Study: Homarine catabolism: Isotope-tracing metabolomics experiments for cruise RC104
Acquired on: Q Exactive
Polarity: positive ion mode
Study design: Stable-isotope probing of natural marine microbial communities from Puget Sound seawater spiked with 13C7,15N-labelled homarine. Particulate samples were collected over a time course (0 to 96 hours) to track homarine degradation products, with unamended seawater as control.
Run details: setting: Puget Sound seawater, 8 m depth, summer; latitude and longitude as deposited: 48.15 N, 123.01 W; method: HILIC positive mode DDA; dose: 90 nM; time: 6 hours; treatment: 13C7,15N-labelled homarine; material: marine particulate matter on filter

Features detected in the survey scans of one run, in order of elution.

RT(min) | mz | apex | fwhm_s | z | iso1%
2.40 | 372.2017 | 1.3e4 | 9 | - | -
2.40 | 201.1122 | 1.3e4 | 14 | - | -
2.40 | 442.2434 | 1.1e4 | 5 | - | -
2.40 | 145.0163 | 1.1e4 | 17 | - | -
2.40 | 330.1909 | 1.1e4 | 44 | - | -
2.40 | 88.1126 | 1.1e4 | 216 | - | -
2.41 | 308.2066 | 6.4e4 | 5 | - | -
2.41 | 231.1703 | 6.0e4 | 19 | - | -
2.41 | 314.1807 | 5.5e4 | 4 | - | -
2.41 | 203.0663 | 5.3e4 | 5 | - | -
2.41 | 436.2694 | 5.3e4 | 5 | - | -
2.41 | 184.1333 | 4.7e4 | 5 | - | -
2.41 | 199.0965 | 4.5e4 | 5 | - | -
2.41 | 371.2654 | 4.5e4 | 5 | - | -
2.41 | 325.2120 | 3.8e4 | 5 | - | -
2.41 | 186.1125 | 3.6e4 | 9 | - | -
2.41 | 223.0401 | 3.3e4 | 4 | - | -
2.41 | 256.1655 | 3.2e4 | 17 | - | -
2.41 | 464.3009 | 3.2e4 | 5 | - | -
2.41 | 126.0551 | 3.1e4 | 20 | - | -
2.41 | 144.1019 | 3.1e4 | 37 | - | -
2.41 | 156.1020 | 3.0e4 | 11 | - | -
2.41 | 218.1387 | 2.8e4 | 7 | - | -
2.41 | 246.1336 | 2.8e4 | 14 | - | -
2.41 | 386.2536 | 2.8e4 | 15 | - | -
2.41 | 203.1390 | 2.7e4 | 8 | - | -
2.41 | 211.1078 | 2.6e4 | 9 | - | -
2.41 | 162.1125 | 2.5e4 | 14 | - | -
2.41 | 154.0863 | 2.2e4 | 9 | - | -
2.41 | 166.0863 | 2.2e4 | 14 | - | -
2.41 | 172.0968 | 2.1e4 | 22 | - | -
2.41 | 374.2172 | 2.0e4 | 8 | - | -
2.41 | 139.0502 | 1.9e4 | 25 | - | -
2.41 | 230.1386 | 1.8e4 | 21 | - | -
2.41 | 88.0399 | 1.8e4 | 5 | - | -
2.41 | 127.0867 | 1.8e4 | 28 | - | -
2.41 | 315.3005 | 1.8e4 | 31 | - | -
2.41 | 300.1440 | 1.7e4 | 7 | - | -
2.41 | 368.1915 | 1.7e4 | 16 | - | -
2.41 | 152.1070 | 1.6e4 | 40 | - | -
